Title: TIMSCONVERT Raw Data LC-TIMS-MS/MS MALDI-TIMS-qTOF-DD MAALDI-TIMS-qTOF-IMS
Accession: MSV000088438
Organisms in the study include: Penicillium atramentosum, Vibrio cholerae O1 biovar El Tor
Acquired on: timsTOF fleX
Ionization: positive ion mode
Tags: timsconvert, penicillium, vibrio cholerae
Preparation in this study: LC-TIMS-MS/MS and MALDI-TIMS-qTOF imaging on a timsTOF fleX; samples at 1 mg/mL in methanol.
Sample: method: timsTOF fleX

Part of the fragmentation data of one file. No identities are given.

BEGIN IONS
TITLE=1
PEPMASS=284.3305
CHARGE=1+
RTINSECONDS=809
284.3341 100
284.3315 18
241.2734 13
240.2362 12
199.1800 11
186.2281 5
186.2238 19
186.2217 19
136.1250 8
END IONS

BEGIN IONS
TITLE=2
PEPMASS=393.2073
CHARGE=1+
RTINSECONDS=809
393.2103 100
324.9904 20
312.9398 26
158.9655 38
END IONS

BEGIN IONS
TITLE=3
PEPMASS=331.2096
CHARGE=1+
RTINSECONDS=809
331.2132 100
331.2103 67
297.0967 4
179.0295 32
107.0886 22
END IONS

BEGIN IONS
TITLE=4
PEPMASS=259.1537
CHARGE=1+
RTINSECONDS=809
259.1557 62
259.1532 100
259.1506 34
122.9282 6
107.9685 8
END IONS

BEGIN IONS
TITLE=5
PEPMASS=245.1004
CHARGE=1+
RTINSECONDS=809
245.1029 100
245.1004 27
245.0980 19
215.0953 17
162.9471 9
END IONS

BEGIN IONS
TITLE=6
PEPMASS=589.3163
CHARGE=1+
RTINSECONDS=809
589.3229 48
589.3192 68
589.3153 33
589.3115 63
589.3076 100
232.9034 45
139.0742 22
107.9669 29
END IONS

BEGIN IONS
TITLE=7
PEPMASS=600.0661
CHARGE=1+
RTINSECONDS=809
600.0746 100
600.0707 70
600.0669 49
598.4305 17
598.4151 22
598.3919 39
598.3842 12
598.3146 10
593.4156 10
589.3422 11
584.1364 12
438.3006 13
426.3018 13
387.2729 11
247.8418 11
173.1560 12
116.1150 11
115.1142 10
101.0979 10
END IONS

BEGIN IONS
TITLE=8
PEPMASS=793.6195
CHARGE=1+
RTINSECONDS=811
793.6096 9
791.6432 4
131.1652 29
130.1627 100
128.1441 8
120.0889 6
97.1053 10
END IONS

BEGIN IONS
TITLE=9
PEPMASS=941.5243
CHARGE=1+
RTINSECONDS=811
941.5378 26
941.5281 47
941.5233 100
941.5184 97
939.6525 28
939.6477 32
939.6428 28
939.6041 30
939.5024 19
902.0822 13
791.5765 23
429.9344 35
177.1126 37
157.1080 43
129.0903 31
115.1159 44
103.0761 24
END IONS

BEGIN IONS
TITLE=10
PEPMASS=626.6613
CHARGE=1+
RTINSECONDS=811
626.6707 30
626.6668 39
626.6628 100
626.6589 53
626.6549 20
534.5900 7
END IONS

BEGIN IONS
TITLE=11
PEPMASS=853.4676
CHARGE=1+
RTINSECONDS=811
853.4793 50
853.4747 78
853.4700 100
853.4562 14
851.9242 3
851.4584 7
783.5098 12
509.8405 23
402.8004 18
289.2421 14
175.1350 16
159.1010 4
141.1655 22
133.0815 19
104.0797 13
END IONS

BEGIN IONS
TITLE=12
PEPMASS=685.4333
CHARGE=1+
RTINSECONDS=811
685.4435 36
685.4394 100
685.4352 41
685.4270 53
683.6285 7
667.5155 14
643.3878 3
643.3837 13
550.3720 13
427.3040 6
170.1209 5
111.0826 7
END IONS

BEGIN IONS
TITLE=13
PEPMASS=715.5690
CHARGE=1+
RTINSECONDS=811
715.5767 58
715.5724 24
715.5682 100
715.5640 54
715.5598 26
713.4942 9
713.4815 6
649.4827 13
649.4465 10
648.5045 8
647.5028 5
647.4988 16
647.4948 13
647.4827 9
642.4661 10
579.4442 6
135.0063 11
133.0870 15
131.0765 9
130.1645 15
END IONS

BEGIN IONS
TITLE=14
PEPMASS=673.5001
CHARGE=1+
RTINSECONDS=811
673.5062 32
673.5020 100
673.4979 35
668.5571 4
664.5751 10
575.5252 10
564.4635 10
425.3268 7
384.3211 17
384.3180 11
383.3211 6
355.2872 4
321.2323 12
125.0980 7
110.1038 8
95.0884 8
END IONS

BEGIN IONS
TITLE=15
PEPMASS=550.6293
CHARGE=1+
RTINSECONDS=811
550.6427 14
550.6316 100
550.6279 20
550.6241 15
END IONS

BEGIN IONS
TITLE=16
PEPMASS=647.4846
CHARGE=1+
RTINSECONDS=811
647.4908 100
647.4868 81
647.4827 13
647.4787 18
598.4731 9
559.4512 8
559.4400 1
559.4326 2
540.4630 4
509.4303 6
412.3584 7
322.2556 8
155.1099 6
131.0892 12
95.0899 12
95.0869 8
END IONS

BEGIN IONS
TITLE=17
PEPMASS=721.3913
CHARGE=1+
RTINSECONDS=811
721.3967 100
721.3925 40
721.3882 62
719.7211 33
719.7169 46
719.3269 13
719.2167 46
704.9595 37
619.9086 20
515.2858 4
301.7287 27
272.2010 38
243.1795 38
231.1991 17
173.1622 23
173.1560 27
173.1518 20
155.0706 18
118.0987 12
117.0945 30
117.0911 9
116.1184 25
115.1125 58
112.0524 23
101.0979 16
END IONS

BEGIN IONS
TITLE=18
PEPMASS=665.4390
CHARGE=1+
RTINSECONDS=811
665.4431 100
648.4441 46
647.4465 53
535.3137 59
177.1295 49
145.1245 67
133.0852 76
END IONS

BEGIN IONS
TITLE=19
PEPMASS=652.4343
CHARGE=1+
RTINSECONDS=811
650.4255 34
650.4214 67
650.1111 87
648.4361 42
646.4497 82
646.3814 49
646.1083 52
643.9731 60
638.3990 83
536.3745 60
496.8083 26
489.3133 47
467.9763 44
451.9396 56
450.0636 100
443.2939 39
439.3202 61
431.3806 36
416.0022 24
352.7480 41
292.2330 52
264.1838 50
234.1785 27
185.1364 37
141.1692 47
127.1496 26
118.0953 59
115.1142 27
END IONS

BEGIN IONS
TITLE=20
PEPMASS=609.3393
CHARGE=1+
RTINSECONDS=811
609.3466 47
609.3427 100
609.3387 66
591.3080 2
439.1546 3
END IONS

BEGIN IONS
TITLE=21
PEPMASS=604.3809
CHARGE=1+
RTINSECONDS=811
604.3870 20
604.3831 64
602.3956 26
531.3103 12
531.2921 33
476.2478 16
475.2413 19
475.2344 38
475.2275 12
264.1684 12
263.1754 11
263.1677 58
263.1651 52
263.1625 18
219.1445 13
207.1078 22
207.1055 12
207.1033 11
177.1337 25
177.1316 54
177.1295 100
163.0802 12
163.0782 25
163.0762 30
161.0985 13
131.0512 13
122.0659 11
121.0658 18
END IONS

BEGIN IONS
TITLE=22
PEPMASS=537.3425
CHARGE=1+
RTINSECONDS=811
537.3484 30
537.3448 100
537.3411 68
537.3375 27
535.3612 4
535.3283 4
414.0963 6
187.0939 3
186.0901 2
171.0642 5
170.0941 4
156.0778 6
142.0663 5
128.0475 3
98.0357 6
END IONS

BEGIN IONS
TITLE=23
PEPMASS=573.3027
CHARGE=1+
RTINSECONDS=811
573.3058 100
571.3702 14
539.3394 9
317.1977 20
167.0657 11
END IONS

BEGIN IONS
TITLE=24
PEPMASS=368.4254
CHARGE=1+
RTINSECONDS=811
368.4291 100
368.4261 43
368.4230 22
216.2185 12
END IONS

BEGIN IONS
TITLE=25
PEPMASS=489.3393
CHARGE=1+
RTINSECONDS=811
489.3447 55
489.3412 100
489.3377 28
335.2459 5
333.2438 5
146.0321 5
109.0286 3
END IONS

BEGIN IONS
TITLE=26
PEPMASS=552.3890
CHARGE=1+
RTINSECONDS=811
552.3943 16
552.3906 100
552.3832 23
550.8133 20
550.3201 26
542.3898 19
463.2944 10
415.2419 24
327.3249 4
251.1767 26
232.2045 22
145.0864 23
117.0911 7
END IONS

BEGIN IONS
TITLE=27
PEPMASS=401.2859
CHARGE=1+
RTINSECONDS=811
401.2890 100
401.2858 13
300.1634 2
299.1649 5
287.1068 8
115.0769 9
END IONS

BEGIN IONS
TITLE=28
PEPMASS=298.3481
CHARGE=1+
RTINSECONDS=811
298.3510 75
298.3482 100
298.3455 16
257.2690 4
184.2108 8
100.0772 7
97.1007 7
END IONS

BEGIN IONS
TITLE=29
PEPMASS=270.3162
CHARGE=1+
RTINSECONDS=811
270.3192 100
270.3166 35
186.2260 2
186.2238 1
END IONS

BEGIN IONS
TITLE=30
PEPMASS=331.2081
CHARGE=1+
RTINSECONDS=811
331.2103 100
184.8935 55
135.9314 42
END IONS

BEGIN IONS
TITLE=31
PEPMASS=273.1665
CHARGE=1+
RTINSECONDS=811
273.1691 100
204.0648 5
98.9595 4
END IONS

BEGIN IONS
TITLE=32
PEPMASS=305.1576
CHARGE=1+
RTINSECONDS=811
305.1614 42
305.1586 100
305.1559 30
164.0321 5
126.9786 9
END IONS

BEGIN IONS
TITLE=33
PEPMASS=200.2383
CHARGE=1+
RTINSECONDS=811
200.2408 100
200.2386 35
116.1457 7
116.1440 3
END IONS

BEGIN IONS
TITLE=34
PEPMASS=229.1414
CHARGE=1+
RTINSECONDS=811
229.1516 27
229.1468 64
229.1445 41
229.1421 100
229.1397 84
229.0870 3
END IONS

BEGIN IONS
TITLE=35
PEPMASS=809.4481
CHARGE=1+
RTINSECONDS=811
809.4517 17
809.4471 21
809.4426 100
809.4382 14
807.8833 13
807.5555 40
807.2501 14
807.0615 36
807.0571 36
807.0391 21
805.5449 13
798.7866 16
790.8608 13
625.3976 13
588.0270 17
396.7812 17
309.2190 19
255.1519 13
133.0870 25
131.1109 22
117.0911 18
115.1125 13
END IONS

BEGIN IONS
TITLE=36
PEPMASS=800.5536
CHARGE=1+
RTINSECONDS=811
800.5651 100
800.5607 65
800.5562 65
800.5517 72
800.5472 37
800.5428 47
798.5856 44
798.5811 53
798.5767 68
797.8802 31
795.5162 31
788.5427 28
786.1970 43
786.1882 61
785.2048 35
783.8681 37
776.4924 28
775.8452 28
775.5239 39
771.1821 33
761.1741 32
757.1901 28
746.8287 28
642.3860 32
127.1532 35
99.1246 32
END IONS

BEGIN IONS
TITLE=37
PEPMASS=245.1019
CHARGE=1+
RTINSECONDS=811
245.1400 57
245.1103 22
245.1054 47
245.1029 100
245.1004 38
245.0584 17
244.1242 21
END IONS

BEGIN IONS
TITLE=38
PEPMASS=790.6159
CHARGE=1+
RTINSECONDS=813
790.6253 100
788.5960 35
663.4878 25
661.4948 4
604.4763 33
601.5233 23
591.4501 11
484.3760 10
432.3888 18
428.3107 27
157.0902 22
141.1317 24
130.1609 67
128.1459 31
127.1122 30
END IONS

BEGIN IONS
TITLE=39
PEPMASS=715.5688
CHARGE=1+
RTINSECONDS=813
715.5724 100
713.6335 9
713.5786 7
713.5026 14
648.4884 9
647.4667 15
647.3943 5
131.1652 15
117.0945 10
END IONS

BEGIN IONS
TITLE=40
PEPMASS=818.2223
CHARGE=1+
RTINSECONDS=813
818.2155 36
816.5709 38
816.5663 26
815.8621 18
815.5371 7
677.0048 25
659.4601 4
338.2444 19
272.1853 29
270.3218 29
232.1997 39
175.1371 52
173.1581 16
173.1560 25
147.1073 26
117.0911 19
116.1184 24
115.1142 100
115.1108 20
115.0786 13
101.0613 12
99.0837 26
END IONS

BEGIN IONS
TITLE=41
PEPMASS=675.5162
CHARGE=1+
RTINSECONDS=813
675.5254 82
675.5172 86
675.5090 28
673.5062 100
673.4979 60
585.4509 15
498.3840 18
377.2687 13
297.1757 12
169.1289 13
155.1453 20
97.1022 23
95.0853 10
END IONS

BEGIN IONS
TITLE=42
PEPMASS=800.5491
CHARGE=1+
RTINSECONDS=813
800.5607 100
800.5562 53
800.5517 85
798.6079 28
798.5901 34
798.5811 24
787.8994 36
786.7687 38
782.2231 26
777.4615 45
775.8496 34
775.8408 35
771.1777 33
770.8398 61
769.2480 29
756.8422 73
746.8373 28
746.5005 26
650.1555 44
579.0867 23
159.1389 44
159.1209 33
157.1219 35
143.1098 29
133.0907 25
133.0870 26
131.1073 33
117.0928 24
END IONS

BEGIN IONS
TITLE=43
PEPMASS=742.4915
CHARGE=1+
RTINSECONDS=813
742.4991 32
740.8466 57
740.7003 19
740.5025 49
740.1757 100
738.2337 28
728.2549 20
727.2233 21
723.1932 22
417.2827 26
207.1101 20
173.1560 25
117.0928 43
115.1125 48
113.0667 21
103.0777 35
END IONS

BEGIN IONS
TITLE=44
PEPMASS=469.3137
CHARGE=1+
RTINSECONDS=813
469.3173 100
469.3070 13
453.3382 17
453.1128 9
435.3347 19
401.1497 26
400.2893 21
283.1788 23
177.1126 19
END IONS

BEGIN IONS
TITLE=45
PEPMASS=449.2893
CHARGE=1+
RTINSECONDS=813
449.2929 100
449.2896 100
449.2862 22
449.2829 21
432.2738 10
296.2257 11
245.1326 16
173.1227 14
156.0857 17
113.0550 13
112.0541 6
111.0510 15
END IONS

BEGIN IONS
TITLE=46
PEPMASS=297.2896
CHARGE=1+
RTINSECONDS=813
297.2928 63
297.2901 100
297.2874 28
280.2665 8
186.2260 22
186.2238 6
111.1176 6
97.1022 27
END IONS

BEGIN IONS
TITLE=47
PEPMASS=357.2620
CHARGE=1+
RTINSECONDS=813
357.2647 100
357.2617 33
357.2588 26
339.2391 6
289.1185 5
288.9653 6
129.0706 7
END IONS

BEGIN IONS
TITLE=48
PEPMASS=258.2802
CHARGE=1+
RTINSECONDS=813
258.2813 100
240.2754 6
END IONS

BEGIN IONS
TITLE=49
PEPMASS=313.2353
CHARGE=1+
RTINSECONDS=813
313.3005 1
313.2754 3
313.2670 5
313.2418 15
313.2390 100
313.2362 72
313.2334 20
313.1998 5
313.0684 1
END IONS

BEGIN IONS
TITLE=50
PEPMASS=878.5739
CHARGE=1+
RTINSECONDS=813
878.5818 80
878.5631 33
876.5922 57
876.5735 21
875.5118 36
873.2828 36
869.4857 36
869.2434 44
858.5790 40
854.8741 34
854.5599 22
799.5281 46
442.3062 20
261.7187 43
173.1560 100
133.0907 56
133.0852 26
129.0760 33
117.1219 41
117.0997 36
115.1142 41
115.0786 41
113.0600 29
105.0736 28
105.0720 84
105.0703 60
99.1183 57
99.0805 40
END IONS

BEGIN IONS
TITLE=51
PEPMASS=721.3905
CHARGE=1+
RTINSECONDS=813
721.4009 32
721.3967 100
721.3925 63
721.3882 31
721.3840 35
719.8271 12
719.5007 13
719.4583 13
718.5134 15
420.3032 15
388.2842 15
319.2500 13
269.7220 14
244.1686 26
243.1795 13
233.1832 20
215.1625 14
214.1600 16
214.1577 19
173.1560 20
173.1539 40
161.1206 13
117.0911 14
115.1176 13
115.1159 24
115.1142 29
115.0769 15
98.0357 17
END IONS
